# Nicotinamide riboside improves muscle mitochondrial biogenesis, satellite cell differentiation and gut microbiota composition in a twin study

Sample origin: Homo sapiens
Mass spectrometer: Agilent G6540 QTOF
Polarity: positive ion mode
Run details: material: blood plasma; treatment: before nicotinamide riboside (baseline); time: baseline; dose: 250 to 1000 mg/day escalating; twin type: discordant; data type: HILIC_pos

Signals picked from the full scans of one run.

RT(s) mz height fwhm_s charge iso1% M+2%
465 64.927 7.1e2 7 - - -
465 548.293 5.6e2 29 - - -
465 548.494 5.5e2 27 - - -
465 172.956 4.0e2 16 - - -
465 229.938 3.9e2 8 - - -
465 123.054 3.7e2 14 - - -
465 416.214 6.8e2 12 - - -
465 133.078 4.2e2 5 - - -
465 128.082 4.1e2 4 - - -
465 162.125 3.9e2 9 - - -
465 184.984 3.8e2 6 - - -
465 377.322 3.6e2 7 - - -
466 395.355 4.3e2 9 - - -
467 300.203 5.9e2 26 - - -
467 153.033 5.8e2 23 - - -
467 212.119 5.7e2 18 - - -
467 213.968 5.6e2 10 - - -
467 256.176 5.3e2 8 - - -
467 527.435 5.1e2 13 - - -
467 311.313 4.7e2 4 - - -
467 157.133 4.1e2 3 - - -
468 585.444 6.5e2 9 - - -
468 425.367 4.1e2 18 - - -
470 269.246 4.0e2 7 - - -
470 152.037 7.9e2 15 - - -
470 352.307 5.8e2 7 - - -
470 274.273 5.8e2 13 - - -
470 302.900 5.4e2 10 - - -
470 394.171 3.9e2 4 - - -
471 225.131 6.8e2 27 - - -
471 300.290 6.0e2 10 - - -
471 316.320 5.0e2 15 - - -
471 208.171 3.7e2 6 - - -
472 572.451 6.0e2 9 - - -
472 384.403 5.2e2 17 - - -
472 126.128 4.4e2 6 - - -
472 242.222 3.9e2 6 - - -
472 214.252 3.9e2 12 - - -
472 628.507 3.8e2 7 - - -
472 308.293 7.5e2 6 - - -
472 318.872 4.4e2 6 - - -
472 128.081 3.8e2 7 - - -
472 196.123 3.6e2 9 - - -
473 448.831 3.9e2 8 - - -
475 394.164 6.0e2 3 - - -
475 122.054 3.8e2 7 - - -
475 356.349 3.7e2 6 - - -
475 354.886 4.9e2 3 - - -
476 177.948 7.3e2 4 - - -
476 336.317 7.1e2 3 - - -
476 344.228 6.2e2 8 - - -
476 755.622 6.0e2 4 - - -
476 416.209 6.0e2 6 - - -
476 308.915 5.1e2 3 - - -
476 266.223 4.1e2 17 - - -
476 708.508 7.7e2 18 - - -
476 276.197 6.4e2 29 - - -
476 384.916 4.0e2 3 - - -
476 679.505 3.6e2 9 - - -
477 372.190 4.6e2 5 - - -
478 307.907 5.7e2 9 - - -
478 234.946 5.0e2 5 - - -
478 428.339 4.7e2 7 - - -
478 563.464 3.7e2 14 - - -
478 308.295 5.2e2 13 - - -
478 225.130 4.5e2 3 - - -
478 300.292 3.6e2 4 - - -
479 572.446 5.6e2 11 - - -
479 709.519 4.2e2 6 - - -
479 123.055 3.9e2 5 - - -
479 430.387 3.6e2 12 - - -
479 109.076 6.1e2 29 - - -
479 212.146 5.9e2 24 - - -
479 142.096 5.4e2 6 - - -
479 223.152 5.3e2 7 - - -
479 628.500 4.7e2 12 - - -
479 156.112 4.5e2 8 - - -
479 402.357 4.4e2 18 - - -
479 143.114 4.3e2 4 - - -
480 605.388 6.9e2 23 - - -
480 152.039 4.6e2 5 - - -
480 369.381 3.8e2 10 - - -
481 416.214 6.0e2 12 - - -
481 244.190 5.7e2 7 - - -
481 222.149 4.6e2 15 - - -
481 302.306 4.4e2 6 - - -
481 336.318 6.7e2 4 - - -
481 309.229 6.2e2 9 - - -
481 223.113 4.5e2 5 - - -
481 378.320 4.2e2 5 - - -
481 302.897 4.0e2 2 - - -
481 599.460 3.9e2 12 - - -
482 237.171 7.0e2 28 - - -
482 230.892 5.1e2 12 - - -
482 312.323 3.9e2 8 - - -
483 571.459 4.7e2 43 - - -
483 372.185 4.2e2 9 - - -
483 702.532 3.7e2 10 - - -
483 469.393 3.7e2 11 - - -
483 283.263 3.6e2 6 - - -
483 203.064 6.3e2 14 - - -
483 334.853 4.7e2 6 - - -
483 384.344 4.5e2 6 - - -
484 540.446 6.3e2 18 - - -
484 143.118 6.0e2 16 - - -
484 516.388 6.0e2 16 - - -
484 281.248 4.1e2 4 - - -
484 396.333 3.7e2 7 - - -
484 195.185 5.5e2 13 - - -
484 786.601 5.4e2 26 - - -
485 359.371 7.4e2 12 - - -
485 309.226 5.4e2 5 - - -
485 429.242 5.0e2 8 - - -
485 386.861 4.7e2 4 - - -
485 413.264 3.9e2 7 - - -
486 375.878 6.6e2 10 - - -
486 425.363 4.9e2 15 - - -
486 458.854 4.5e2 3 - - -
486 412.864 4.4e2 6 - - -
486 256.266 6.2e2 8 - - -
486 395.357 5.9e2 6 - - -
486 562.814 4.3e2 6 - - -
486 188.917 4.0e2 4 - - -
487 604.791 4.9e2 4 - - -
487 284.329 4.9e2 6 - - -
487 594.769 4.1e2 6 - - -
487 401.875 6.7e2 7 - - -
487 316.322 4.5e2 4 - - -
487 150.128 4.3e2 5 - - -
487 143.154 4.1e2 16 - - -
487 522.349 3.9e2 5 - - -
488 131.961 5.6e2 5 - - -
488 237.172 5.4e2 5 - - -
488 308.287 5.0e2 6 - - -
489 548.498 6.7e2 11 - - -
489 527.434 4.4e2 22 - - -
489 302.904 4.2e2 4 - - -
489 439.381 5.1e2 29 - - -
489 225.136 5.0e2 4 - - -
489 568.764 4.9e2 13 - - -
489 708.507 4.2e2 4 - - -
489 171.150 4.2e2 7 - - -
489 360.848 4.1e2 9 - - -
489 548.295 4.0e2 6 - - -
490 74.096 6.4e2 9 - - -
490 558.438 4.0e2 15 - - -
490 153.033 4.0e2 6 - - -
490 422.835 5.2e2 18 - - -
490 322.286 4.5e2 19 - - -
490 139.049 4.1e2 5 - - -
490 295.212 3.6e2 5 - - -
491 391.858 5.1e2 10 - - -
491 336.323 5.0e2 6 - - -
491 622.027 3.8e2 13 - - -
491 212.120 3.7e2 7 - - -
492 314.343 6.6e2 13 - - -
492 198.942 3.9e2 10 - - -
492 432.857 7.9e2 13 - - -
492 198.939 6.3e2 18 - - -
492 394.162 6.0e2 9 - - -
492 312.324 4.3e2 21 - - -
492 196.125 3.6e2 9 - - -
493 282.905 6.7e2 20 - - -
493 302.303 4.5e2 9 - - -
493 378.322 4.4e2 10 - - -
493 135.045 4.1e2 7 - - -
493 386.864 4.0e2 6 - - -
494 556.441 7.8e2 35 - - -
494 614.486 7.6e2 21 1 52 -
494 235.000 6.2e2 16 - - -
494 212.144 5.3e2 13 - - -
494 658.511 5.0e2 10 - - -
494 584.472 4.2e2 18 - - -
494 234.149 3.8e2 7 - - -
494 372.186 3.8e2 8 - - -
494 449.836 3.7e2 7 - - -
494 437.347 3.6e2 7 - - -
494 489.859 5.2e2 30 - - -
494 376.294 4.3e2 4 - - -
495 226.159 4.5e2 4 - - -
495 256.263 8.0e2 12 - - -
495 302.899 4.4e2 10 - - -
495 336.308 4.2e2 7 - - -
496 458.856 8.0e2 13 - - -
496 429.243 6.3e2 4 - - -
497 536.817 4.9e2 15 - - -
497 734.749 4.9e2 32 - - -
497 478.824 4.6e2 6 - - -
497 620.770 3.9e2 9 - - -
497 212.146 6.2e2 18 - - -
498 708.747 6.4e2 20 - - -
498 276.195 5.4e2 15 - - -
498 157.133 4.6e2 23 - - -
498 588.810 4.1e2 6 - - -
498 323.931 7.3e2 13 - - -
498 126.128 5.6e2 6 - - -
498 334.847 5.1e2 7 - - -
498 483.408 4.5e2 16 - - -
499 552.791 7.8e2 35 - - -
499 562.815 7.1e2 8 - - -
499 369.923 5.9e2 21 - - -
499 153.034 4.2e2 4 - - -
499 166.122 4.0e2 5 - - -
500 284.330 7.4e2 9 - - -
500 429.241 5.5e2 22 - - -
500 388.257 4.0e2 3 - - -
500 244.189 3.7e2 4 - - -
500 344.227 5.6e2 28 - - -
500 309.228 5.3e2 10 - - -
500 328.899 4.6e2 18 - - -
500 438.805 4.3e2 5 - - -
500 437.343 4.2e2 6 - - -
501 142.097 6.0e2 27 - - -
501 372.185 4.6e2 4 - - -
501 838.708 3.7e2 10 - - -
501 708.754 5.1e2 7 - - -
501 308.294 4.7e2 4 - - -
501 295.214 4.6e2 6 - - -
501 245.916 3.8e2 7 - - -
501 572.443 3.8e2 6 - - -
502 225.131 7.1e2 15 - - -
502 222.112 7.1e2 17 - - -
502 259.937 4.6e2 6 - - -
502 101.059 4.3e2 6 - - -
503 179.126 4.7e2 2 - - -
503 308.288 4.3e2 4 - - -
503 250.177 4.0e2 9 - - -
503 698.722 3.7e2 7 - - -
503 227.155 3.6e2 11 - - -
503 296.970 6.4e2 10 - - -
503 237.232 5.9e2 14 - - -
503 663.503 4.6e2 8 - - -
503 363.308 4.1e2 4 - - -
503 770.726 3.6e2 4 - - -
504 300.200 6.9e2 20 - - -
504 316.323 5.1e2 9 - - -
505 343.925 7.8e2 7 - - -
505 140.917 7.2e2 7 - - -
505 504.262 5.5e2 6 - - -
505 548.289 5.5e2 7 - - -
505 376.297 5.4e2 27 - - -
505 243.289 3.8e2 7 - - -
505 171.005 7.1e2 16 - - -
505 120.981 5.4e2 6 - - -
505 400.265 5.1e2 4 - - -
505 109.076 4.8e2 12 - - -
505 72.081 3.8e2 8 - - -
505 377.327 3.7e2 6 - - -
506 588.817 5.1e2 13 - - -
506 135.045 4.3e2 5 - - -
506 126.127 4.2e2 15 - - -
506 79.989 5.4e2 31 - - -
506 724.724 5.2e2 26 - - -
507 422.831 5.6e2 7 - - -
507 384.345 4.3e2 13 - - -
507 425.363 4.2e2 9 - - -
507 198.941 4.1e2 7 - - -
507 628.499 3.6e2 9 - - -
508 369.925 7.3e2 4 - - -
508 656.752 3.5e2 9 - - -
508 295.213 5.7e2 4 - - -
508 226.160 5.5e2 15 - - -
508 256.175 4.7e2 29 - - -
508 475.838 3.9e2 6 - - -
509 129.979 5.5e2 27 - - -
509 143.154 4.6e2 4 - - -
509 794.649 3.7e2 11 - - -
509 812.705 3.7e2 9 - - -
509 376.301 3.6e2 4 - - -
509 620.767 5.9e2 16 - - -
509 123.055 5.0e2 4 - - -
509 786.607 4.7e2 5 - - -
509 133.067 4.1e2 5 - - -
509 568.768 3.6e2 15 - - -
510 408.371 5.4e2 9 - - -
511 237.169 7.9e2 4 - - -
511 548.493 5.8e2 28 - - -
511 153.033 4.2e2 8 - - -
512 369.924 6.8e2 12 - - -
512 588.812 5.1e2 3 - - -
512 218.910 4.6e2 17 - - -
512 515.859 4.3e2 12 - - -
512 364.341 5.8e2 30 - - -
512 658.505 3.8e2 16 - - -
513 195.184 5.8e2 12 - - -
513 395.359 4.2e2 6 - - -
514 413.266 7.4e2 46 - - -
514 166.121 6.4e2 3 - - -
514 336.311 5.3e2 14 - - -
514 308.290 4.0e2 4 - - -
514 708.502 3.7e2 7 - - -
514 548.294 3.9e2 9 - - -
514 527.428 3.8e2 4 - - -
514 698.719 3.6e2 12 - - -
515 199.132 6.4e2 6 - - -
515 516.820 5.2e2 9 - - -
515 328.901 3.6e2 8 - - -
516 188.918 6.4e2 17 - - -
516 237.169 6.1e2 4 - - -
516 425.364 4.6e2 5 - - -
516 359.375 4.3e2 9 - - -
516 111.090 3.9e2 5 - - -
516 152.117 6.4e2 7 - - -
516 422.836 5.3e2 13 - - -
516 259.936 4.8e2 16 - - -
516 536.814 4.1e2 12 - - -
517 497.423 4.9e2 7 - - -
517 104.958 4.5e2 10 - - -
517 256.178 4.3e2 7 - - -
517 380.336 7.6e2 40 - - -
517 464.805 6.4e2 14 - - -
517 416.212 5.3e2 32 - - -
517 302.899 4.9e2 12 - - -
517 227.170 4.8e2 9 - - -
517 212.143 4.0e2 5 - - -
518 309.224 5.1e2 4 - - -
518 244.190 4.7e2 9 - - -
518 336.316 4.7e2 5 - - -
518 312.325 3.9e2 6 - - -
519 126.989 7.2e2 39 - - -
519 588.815 3.9e2 12 - - -
519 439.380 3.9e2 4 - - -
519 708.748 7.2e2 15 - - -
519 588.806 5.3e2 4 - - -
519 272.256 4.4e2 5 - - -
520 222.110 7.1e2 7 - - -
520 334.848 5.4e2 6 - - -
520 209.135 3.7e2 9 - - -
521 145.075 4.9e2 6 - - -
521 504.264 4.7e2 18 - - -
521 400.262 3.7e2 8 - - -
521 114.065 3.6e2 3 - - -
522 105.042 6.5e2 18 - - -
522 225.131 5.2e2 15 - - -
522 562.812 4.5e2 26 - - -
522 300.199 4.4e2 4 - - -
522 571.459 3.8e2 7 - - -
522 734.753 3.8e2 5 - - -
522 375.875 6.4e2 8 - - -
522 157.169 5.4e2 2 - - -
522 328.900 5.1e2 5 - - -
522 568.764 4.4e2 7 - - -
522 146.079 3.8e2 4 - - -
523 152.036 4.4e2 15 - - -
523 478.825 4.1e2 10 - - -
523 395.356 3.9e2 13 - - -
523 114.917 3.7e2 7 - - -
523 227.174 5.8e2 5 - - -
523 245.913 4.5e2 7 - - -
523 195.149 4.0e2 7 - - -
523 854.688 3.7e2 5 - - -
524 350.328 7.0e2 30 - - -
524 165.111 5.2e2 16 - - -
525 101.060 5.8e2 4 - - -
525 360.845 4.1e2 6 - - -
525 142.099 4.1e2 6 - - -
525 527.433 4.0e2 27 - - -
525 384.345 4.0e2 9 - - -
525 542.815 3.8e2 7 - - -
525 540.445 5.4e2 35 - - -
525 548.492 4.4e2 10 - - -
525 483.408 4.3e2 25 - - -
525 572.448 4.3e2 23 - - -
526 328.894 5.2e2 4 - - -
527 307.916 3.9e2 5 - - -
527 131.961 5.5e2 9 - - -
527 452.827 4.3e2 4 - - -
527 162.127 3.9e2 10 - - -
527 126.127 3.8e2 8 - - -
528 682.749 7.2e2 11 - - -
528 504.268 5.2e2 7 - - -
528 754.612 4.3e2 4 - - -
528 123.083 3.9e2 3 - - -
528 489.860 4.8e2 12 - - -
528 536.811 4.4e2 10 - - -
528 245.916 3.7e2 6 - - -
529 620.771 5.1e2 18 - - -
529 314.338 3.9e2 6 - - -
529 568.760 3.7e2 5 - - -
530 284.330 7.4e2 20 - - -
530 605.386 5.2e2 15 - - -
530 416.215 4.9e2 10 - - -
530 344.228 4.1e2 15 - - -
530 309.226 7.8e2 15 - - -
530 142.097 6.8e2 9 - - -
530 425.363 5.5e2 10 - - -
530 120.982 5.0e2 5 - - -
530 312.329 3.7e2 10 - - -
531 239.079 3.7e2 7 - - -
531 538.536 4.8e2 16 - - -
531 210.161 4.0e2 19 - - -
531 179.127 3.9e2 10 - - -
532 490.807 6.9e2 27 - - -
532 672.725 4.6e2 4 - - -
533 256.948 5.7e2 6 - - -
533 708.508 4.8e2 27 - - -
533 225.131 4.7e2 12 - - -
533 628.500 3.9e2 13 - - -
533 131.162 4.7e2 5 - - -
533 427.890 4.2e2 20 - - -
